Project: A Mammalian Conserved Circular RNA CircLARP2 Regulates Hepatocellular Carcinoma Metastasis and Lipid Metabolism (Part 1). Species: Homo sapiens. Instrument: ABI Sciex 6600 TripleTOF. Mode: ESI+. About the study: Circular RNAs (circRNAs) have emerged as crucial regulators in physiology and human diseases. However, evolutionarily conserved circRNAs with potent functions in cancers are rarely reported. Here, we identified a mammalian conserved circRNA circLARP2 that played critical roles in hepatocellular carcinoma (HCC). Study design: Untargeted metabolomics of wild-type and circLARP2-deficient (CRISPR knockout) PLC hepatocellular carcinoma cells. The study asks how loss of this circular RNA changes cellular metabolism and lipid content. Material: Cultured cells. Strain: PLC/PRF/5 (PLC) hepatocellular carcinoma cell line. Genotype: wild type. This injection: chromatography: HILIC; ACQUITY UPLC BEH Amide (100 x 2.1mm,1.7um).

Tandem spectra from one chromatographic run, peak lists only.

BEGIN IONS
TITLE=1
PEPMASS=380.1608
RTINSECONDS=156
46.065 100
89.054 25
114.033 25
116.054 25
126.035 25
160.044 50
176.052 25
176.074 75
318.062 25
END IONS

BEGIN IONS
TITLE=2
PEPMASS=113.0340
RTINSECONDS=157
40.020 60
42.036 80
43.017 40
43.028 20
52.998 20
68.011 20
69.005 20
70.030 100
70.062 20
96.005 100
END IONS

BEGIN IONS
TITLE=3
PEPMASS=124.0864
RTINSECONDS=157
42.032 80
83.059 100
83.067 20
124.086 100
END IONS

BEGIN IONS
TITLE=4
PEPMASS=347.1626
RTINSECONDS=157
85.997 50
86.009 50
97.062 50
109.099 100
137.091 100
154.118 100
154.130 100
169.059 50
169.072 50
186.147 50
212.101 100
212.118 100
244.136 100
244.156 100
301.153 50
318.300 50
END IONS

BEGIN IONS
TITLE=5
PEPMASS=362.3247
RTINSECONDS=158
71.082 9
114.088 9
132.092 19
132.099 9
132.110 19
176.122 9
194.131 9
256.269 9
274.281 19
318.297 9
318.325 19
362.325 100
END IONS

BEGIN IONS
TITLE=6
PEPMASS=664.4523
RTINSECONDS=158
184.074 100
185.063 6
186.072 6
523.418 6
523.457 11
540.479 11
605.285 6
608.363 6
608.397 11
662.443 6
664.459 88
END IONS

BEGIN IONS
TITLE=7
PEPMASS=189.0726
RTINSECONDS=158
66.031 50
66.040 100
67.050 50
107.060 100
END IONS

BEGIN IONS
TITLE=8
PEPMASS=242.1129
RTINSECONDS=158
93.045 50
100.951 50
100.961 100
110.070 100
138.123 50
180.175 100
208.168 50
END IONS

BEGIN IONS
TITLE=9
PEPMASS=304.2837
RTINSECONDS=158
113.033 9
200.153 9
212.245 100
304.288 9
END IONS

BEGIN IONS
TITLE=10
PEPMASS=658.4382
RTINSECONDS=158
86.094 17
86.100 8
89.054 8
133.088 8
177.108 8
177.127 8
184.071 17
184.082 8
459.265 17
459.286 17
475.328 8
475.356 42
475.371 42
517.370 8
597.505 8
599.268 17
599.289 8
599.388 46
599.406 17
600.331 8
650.404 25
650.444 42
650.458 33
650.490 8
658.442 100
END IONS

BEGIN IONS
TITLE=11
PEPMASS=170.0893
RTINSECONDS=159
56.050 10
66.037 3
77.038 6
79.049 5
79.060 3
81.041 5
81.061 3
82.056 5
83.059 52
93.042 42
96.085 3
106.066 6
110.072 100
111.054 3
123.067 3
124.069 3
124.080 5
134.062 51
137.050 3
152.073 14
END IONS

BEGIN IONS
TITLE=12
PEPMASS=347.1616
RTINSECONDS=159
55.018 20
67.056 20
69.067 20
74.006 20
86.002 40
86.009 20
97.001 20
97.011 60
97.058 20
109.104 40
116.016 40
117.080 20
133.094 20
136.068 20
137.092 80
137.104 40
141.080 20
154.123 60
155.101 20
166.118 20
169.076 40
177.075 20
178.122 20
184.143 40
186.145 100
186.153 40
195.077 20
195.088 20
198.152 40
212.108 60
212.118 40
212.132 20
244.128 80
244.150 100
298.111 20
347.158 40
END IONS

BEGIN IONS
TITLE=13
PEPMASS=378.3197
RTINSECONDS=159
86.096 20
132.102 40
286.255 20
286.269 40
286.284 20
378.314 100
END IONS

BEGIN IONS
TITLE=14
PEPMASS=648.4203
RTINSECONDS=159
184.069 100
412.206 2
589.300 2
END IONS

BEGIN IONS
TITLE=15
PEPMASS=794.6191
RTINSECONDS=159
184.069 100
611.504 8
653.551 24
682.445 16
735.488 8
735.503 8
735.541 16
739.235 8
741.460 8
741.506 24
741.548 32
END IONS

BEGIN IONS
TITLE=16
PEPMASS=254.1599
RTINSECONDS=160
59.046 33
70.061 33
72.081 33
88.075 100
106.081 67
114.075 67
118.093 33
150.102 33
167.048 33
239.065 100
239.075 33
END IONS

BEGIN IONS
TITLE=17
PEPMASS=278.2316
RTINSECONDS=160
59.061 25
88.074 50
186.183 100
198.176 25
230.199 50
230.218 50
END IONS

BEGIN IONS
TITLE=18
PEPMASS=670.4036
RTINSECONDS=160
86.088 14
146.989 14
487.345 41
611.309 90
611.375 41
670.410 100
END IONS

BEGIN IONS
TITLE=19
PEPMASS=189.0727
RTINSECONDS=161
42.034 100
66.035 50
85.083 50
107.060 50
110.072 50
130.065 50
END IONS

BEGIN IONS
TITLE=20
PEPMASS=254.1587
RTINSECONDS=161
45.035 50
57.030 25
70.061 25
70.071 25
88.075 100
106.081 25
106.091 50
114.067 25
118.082 25
150.114 25
167.038 25
174.103 25
238.060 25
239.056 25
239.073 50
END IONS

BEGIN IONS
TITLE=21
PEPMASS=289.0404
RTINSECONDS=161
87.976 100
END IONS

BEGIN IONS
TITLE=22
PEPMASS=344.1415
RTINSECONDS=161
85.024 6
89.059 6
98.970 3
133.078 3
135.091 3
138.035 3
150.114 3
159.091 3
165.049 3
174.114 3
183.073 3
183.100 6
184.071 3
189.123 3
207.097 12
208.085 3
211.131 3
219.111 3
225.144 3
226.140 6
237.066 27
240.237 3
241.233 6
251.035 3
251.075 3
251.097 6
252.091 100
252.145 36
257.118 6
265.154 3
266.162 40
272.119 3
285.070 3
301.090 6
327.067 3
END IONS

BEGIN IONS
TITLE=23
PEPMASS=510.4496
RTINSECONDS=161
85.029 38
104.110 23
184.080 30
237.076 8
325.239 8
331.319 8
367.283 8
451.388 8
510.454 100
END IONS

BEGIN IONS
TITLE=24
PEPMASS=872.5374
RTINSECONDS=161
133.083 25
175.094 25
177.120 25
221.122 25
353.211 25
754.550 25
855.500 100
855.528 100
855.565 50
869.796 25
END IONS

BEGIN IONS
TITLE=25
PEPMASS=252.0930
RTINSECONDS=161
132.060 5
138.037 11
148.023 5
150.033 5
159.080 11
165.055 49
174.112 27
191.060 11
207.089 27
207.107 21
237.068 100
END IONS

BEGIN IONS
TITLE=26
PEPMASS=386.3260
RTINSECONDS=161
60.082 33
85.024 100
327.262 33
386.326 33
END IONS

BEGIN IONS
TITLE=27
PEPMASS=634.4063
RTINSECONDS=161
85.033 9
86.095 5
104.106 5
162.955 9
184.074 100
341.276 5
400.330 9
400.349 5
417.047 5
451.194 5
451.256 5
575.156 5
575.214 18
575.261 14
END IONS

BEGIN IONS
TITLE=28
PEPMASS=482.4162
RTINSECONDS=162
85.030 80
89.057 20
104.103 80
124.999 20
133.088 40
177.119 20
184.072 20
239.071 20
283.184 40
303.310 20
341.261 20
341.281 40
341.294 20
341.326 40
482.418 100
END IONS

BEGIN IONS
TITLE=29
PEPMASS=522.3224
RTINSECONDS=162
86.095 5
104.104 25
104.119 5
184.080 100
258.113 8
504.316 3
504.351 10
504.379 3
END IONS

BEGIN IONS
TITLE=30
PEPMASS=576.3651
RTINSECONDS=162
107.076 6
164.006 6
184.078 100
185.082 6
186.076 6
195.121 13
265.257 6
435.234 6
533.211 13
533.247 13
576.370 19
END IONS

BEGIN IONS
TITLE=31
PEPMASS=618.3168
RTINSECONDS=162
86.096 11
146.982 34
146.990 11
184.059 11
184.076 11
435.246 56
435.266 11
513.219 34
513.277 11
559.230 73
559.300 34
618.309 100
END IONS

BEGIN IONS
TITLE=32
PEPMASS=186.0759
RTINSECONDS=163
71.058 50
81.026 50
84.044 50
96.038 50
97.026 50
109.030 50
122.056 50
126.063 50
138.055 100
144.068 100
END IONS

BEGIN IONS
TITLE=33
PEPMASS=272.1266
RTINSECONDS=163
93.073 33
122.087 33
123.058 100
140.075 100
140.088 100
165.062 67
230.132 33
END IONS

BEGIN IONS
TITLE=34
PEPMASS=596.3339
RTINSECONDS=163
86.092 2
146.982 2
184.072 100
413.258 3
413.281 2
537.242 2
596.336 11
END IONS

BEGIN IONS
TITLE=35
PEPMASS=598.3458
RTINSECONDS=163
184.072 100
185.078 8
186.079 6
327.104 3
340.137 3
411.187 3
411.224 3
438.199 6
598.349 11
END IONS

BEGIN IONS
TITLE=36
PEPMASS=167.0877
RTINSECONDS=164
57.029 67
57.037 33
65.037 67
81.040 33
94.059 33
122.056 100
122.067 33
END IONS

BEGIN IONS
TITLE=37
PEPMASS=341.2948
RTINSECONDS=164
57.070 25
95.085 25
114.066 75
167.088 25
228.093 25
229.032 25
247.049 25
268.199 75
341.291 100
END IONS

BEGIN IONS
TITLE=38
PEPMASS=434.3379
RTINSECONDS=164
57.074 25
71.069 25
85.025 25
85.035 25
86.096 100
124.998 50
137.062 25
184.063 50
184.089 50
426.347 50
426.367 50
END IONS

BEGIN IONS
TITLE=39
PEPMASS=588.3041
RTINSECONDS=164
86.097 19
162.956 28
180.130 9
184.068 19
367.285 9
529.224 100
529.276 9
572.335 9
588.296 83
END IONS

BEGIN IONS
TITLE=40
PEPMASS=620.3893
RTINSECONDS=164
184.074 100
395.167 13
437.262 7
561.235 7
562.284 7
608.390 7
END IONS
